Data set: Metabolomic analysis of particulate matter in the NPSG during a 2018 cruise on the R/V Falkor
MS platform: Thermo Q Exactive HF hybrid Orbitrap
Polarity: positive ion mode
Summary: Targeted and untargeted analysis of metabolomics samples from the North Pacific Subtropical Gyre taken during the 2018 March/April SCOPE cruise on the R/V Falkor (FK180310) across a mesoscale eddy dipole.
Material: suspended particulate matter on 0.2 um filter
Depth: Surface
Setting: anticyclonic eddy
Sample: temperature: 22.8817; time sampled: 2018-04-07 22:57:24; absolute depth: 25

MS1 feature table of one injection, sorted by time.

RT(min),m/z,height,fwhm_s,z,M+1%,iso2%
6.66,200.112,6.5e4,8,-,-,-
6.66,284.149,5.4e4,14,-,-,-
6.66,131.107,4.9e4,7,-,-,-
6.66,117.103,4.5e4,14,-,-,-
6.67,193.010,1.8e5,20,-,-,-
6.67,328.086,1.2e5,11,-,-,-
6.67,215.065,7.7e4,9,-,-,-
6.67,310.186,5.9e4,43,-,-,-
6.67,175.036,5.9e4,11,-,-,-
6.67,138.028,5.5e4,12,-,-,-
6.67,434.275,5.4e4,54,-,-,-
6.67,218.063,5.1e4,5,-,-,-
6.67,84.056,4.5e4,9,-,-,-
6.69,153.055,2.1e5,125,-,-,-
6.69,135.030,6.8e4,13,-,-,-
6.69,196.021,6.6e4,10,-,-,-
6.69,160.133,6.5e4,13,-,-,-
6.70,178.039,1.0e5,17,-,-,-
6.70,325.088,7.4e4,10,-,-,-
6.70,253.180,5.9e4,41,-,-,-
6.70,216.107,5.7e4,10,-,-,-
6.70,147.081,5.3e4,10,-,-,-
6.70,251.985,4.7e4,7,-,-,-
6.72,190.013,2.6e5,18,-,-,-
6.72,96.089,4.6e4,10,-,-,-
6.73,202.108,7.3e4,133,-,-,-
6.73,295.190,6.3e4,17,-,-,-
6.73,228.131,6.1e4,8,-,-,-
6.73,247.167,5.7e4,11,-,-,-
6.73,396.223,5.6e4,11,-,-,-
6.73,288.217,4.5e4,13,-,-,-
6.73,126.092,4.4e4,12,-,-,-
6.75,133.101,8.8e4,141,-,-,-
6.76,344.207,6.5e4,43,-,-,-
6.76,106.066,6.1e4,47,-,-,-
6.76,149.133,6.1e4,137,-,-,-
6.78,118.123,6.1e4,132,-,-,-
6.78,159.117,5.6e4,9,-,-,-
6.79,146.118,3.4e5,17,-,-,-
6.79,127.076,2.5e5,191,-,-,-
6.79,141.054,6.4e4,74,-,-,-
6.79,184.105,6.2e4,15,-,-,-
6.79,146.154,5.4e4,10,-,-,-
6.79,239.089,5.4e4,12,-,-,-
6.81,367.094,2.4e5,70,-,-,-
6.81,167.154,6.9e4,50,-,-,-
6.81,376.197,6.7e4,56,-,-,-
6.81,432.259,5.9e4,6,-,-,-
6.81,214.107,5.7e4,40,-,-,-
6.81,388.233,5.3e4,35,-,-,-
6.81,184.097,5.1e4,22,-,-,-
6.81,117.103,4.8e4,8,-,-,-
6.82,273.133,9.6e4,263,-,-,-
6.82,83.050,6.1e4,147,-,-,-
6.82,278.196,5.4e4,37,-,-,-
6.84,168.069,1.8e5,14,-,-,-
6.84,181.086,1.6e5,355,-,-,-
6.84,168.102,1.5e5,35,-,-,-
6.84,206.139,1.1e5,21,-,-,-
6.84,284.927,7.7e4,26,-,-,-
6.84,183.113,5.6e4,26,-,-,-
6.84,126.091,5.4e4,5,-,-,-
6.84,402.249,5.3e4,23,-,-,-
6.84,142.123,5.3e4,37,-,-,-
6.84,358.222,4.1e4,7,-,-,-
6.85,171.065,1.5e5,152,-,-,-
6.85,227.091,6.4e4,5,-,-,-
6.85,87.056,5.8e4,29,-,-,-
6.85,244.118,5.4e4,18,-,-,-
6.85,90.055,5.2e4,35,-,-,-
6.85,147.984,5.2e4,53,-,-,-
6.85,169.069,5.0e4,8,-,-,-
6.87,166.086,2.8e5,23,-,-,-
6.87,285.030,7.4e4,104,-,-,-
6.87,318.155,5.6e4,12,-,-,-
6.87,85.029,5.3e4,17,-,-,-
6.87,175.112,4.7e4,8,-,-,-
6.88,357.099,1.6e5,310,-,-,-
6.88,122.032,8.8e4,14,-,-,-
6.88,222.149,5.0e4,20,-,-,-
6.90,189.123,7.8e4,17,-,-,-
6.90,102.022,5.9e4,5,-,-,-
6.90,136.076,5.3e4,5,-,-,-
6.92,122.072,5.6e4,123,-,-,-
6.95,350.899,4.9e4,9,-,-,-
6.96,159.117,4.6e4,23,-,-,-
6.96,295.152,4.5e4,9,-,-,-
6.98,166.072,1.6e5,17,-,-,-
6.98,258.134,1.1e5,309,-,-,-
6.98,366.249,5.8e4,27,-,-,-
6.98,119.069,4.8e4,15,-,-,-
6.99,149.023,1.9e5,502,-,-,-
6.99,158.154,1.6e5,95,-,-,-
6.99,244.935,9.0e4,37,-,-,-
6.99,373.093,5.7e4,12,-,-,-
6.99,96.089,5.4e4,16,-,-,-
6.99,313.126,4.8e4,6,-,-,-
7.01,89.072,8.1e4,191,-,-,-
7.01,203.092,5.7e4,67,-,-,-
7.01,388.233,5.6e4,20,-,-,-
7.02,80.132,2.4e5,17,-,-,-
7.02,191.074,6.7e4,15,-,-,-
7.02,172.133,6.4e4,30,-,-,-
7.02,241.004,5.1e4,17,-,-,-
7.02,329.196,4.6e4,10,-,-,-
7.04,228.135,1.3e5,16,-,-,-
7.04,250.129,1.1e5,244,-,-,-
7.04,219.989,6.1e4,21,-,-,-
7.04,127.112,5.8e4,38,-,-,-
7.04,130.050,5.5e4,20,-,-,-
7.04,273.170,5.1e4,27,-,-,-
7.04,247.167,4.8e4,24,-,-,-
7.05,63.064,1.0e5,382,-,-,-
7.07,432.259,4.6e4,11,-,-,-
7.08,198.124,1.3e5,14,-,-,-
7.08,149.060,4.5e4,12,-,-,-
7.10,152.082,5.3e4,16,-,-,-
7.10,161.999,4.9e4,13,-,-,-
7.11,225.021,6.4e4,29,-,-,-
7.11,289.165,4.1e4,5,-,-,-
7.13,160.133,1.1e5,20,-,-,-
7.13,198.113,5.4e4,8,-,-,-
7.13,144.063,5.1e4,6,-,-,-
7.16,434.239,5.2e4,31,-,-,-
7.16,237.112,5.2e4,22,-,-,-
7.17,248.860,9.0e4,15,-,-,-
7.17,250.858,6.8e4,7,-,-,-
7.17,331.175,4.7e4,19,-,-,-
7.19,227.091,5.4e4,22,-,-,-
7.19,188.092,5.4e4,40,-,-,-
7.19,313.126,5.0e4,12,-,-,-
7.19,244.191,4.8e4,6,-,-,-
7.19,232.191,4.5e4,14,-,-,-
7.20,239.089,6.0e4,13,-,-,-
7.20,329.196,5.8e4,8,-,-,-
7.20,90.056,5.8e4,77,-,-,-
7.20,175.112,5.6e4,65,-,-,-
7.20,218.103,5.4e4,38,-,-,-
7.20,214.107,5.3e4,42,-,-,-
7.20,315.143,5.2e4,11,-,-,-
7.20,281.138,4.6e4,15,-,-,-
7.22,184.105,5.7e4,27,-,-,-
7.22,223.097,5.2e4,20,-,-,-
7.22,319.195,5.2e4,10,-,-,-
7.24,292.139,7.2e4,265,-,-,-
7.24,137.060,6.5e4,81,-,-,-
7.24,101.080,5.0e4,12,-,-,-
7.24,117.103,4.0e4,5,-,-,-
7.25,156.079,6.0e4,11,-,-,-
7.25,169.069,5.3e4,9,-,-,-
7.25,84.045,4.2e4,10,-,-,-
7.25,147.080,4.0e4,4,-,-,-
7.27,368.228,5.8e4,6,-,-,-
7.27,139.087,4.3e4,5,-,-,-
7.30,300.181,4.7e4,6,-,-,-
7.30,101.026,4.6e4,17,-,-,-
7.31,178.107,1.3e5,19,-,-,-
7.31,186.160,7.1e4,91,-,-,-
7.31,357.191,4.8e4,14,-,-,-
7.33,194.118,2.1e5,431,-,-,-
7.33,223.064,7.1e4,14,-,-,-
7.33,450.270,5.2e4,14,-,-,-
7.34,244.944,6.8e4,18,-,-,-
7.34,167.154,5.8e4,60,-,-,-
7.34,376.197,5.4e4,32,-,-,-
7.34,137.133,5.0e4,15,-,-,-
7.34,222.149,4.7e4,5,-,-,-
7.34,161.133,4.5e4,9,-,-,-
7.36,349.744,5.5e4,24,-,-,-
7.39,105.043,6.2e4,39,-,-,-
7.39,188.952,6.2e4,27,-,-,-
7.39,351.742,5.9e4,26,-,-,-
7.39,145.050,4.9e4,17,-,-,-
7.40,94.546,2.2e5,42,-,-,-
7.40,157.042,1.8e5,16,-,-,-
7.40,229.978,1.6e5,33,-,-,-
7.40,213.112,1.3e5,102,-,-,-
7.40,290.860,8.0e4,31,-,-,-
7.40,211.097,7.2e4,71,-,-,-
7.42,70.066,3.1e5,33,-,-,-
7.42,158.118,3.0e5,18,-,-,-
7.42,289.084,2.2e5,16,-,-,-
7.42,165.924,1.3e5,28,-,-,-
7.42,286.864,7.8e4,22,-,-,-
7.42,366.051,7.3e4,12,-,-,-
7.42,453.650,5.2e4,24,-,-,-
7.42,116.985,5.2e4,13,-,-,-
7.42,173.117,4.6e4,10,-,-,-
7.42,221.117,4.1e4,5,-,-,-
7.43,176.128,1.6e5,17,-,-,-
7.43,288.862,1.3e5,28,-,-,-
7.43,285.904,1.0e5,24,-,-,-
7.43,281.909,7.3e4,25,-,-,-
7.43,114.987,5.7e4,13,-,-,-
7.43,244.118,4.7e4,10,-,-,-
7.43,139.086,4.2e4,7,-,-,-
7.45,283.907,1.6e5,24,-,-,-
7.45,202.967,1.4e5,33,-,-,-
7.45,207.068,9.0e4,16,-,-,-
7.45,373.095,7.3e4,18,-,-,-
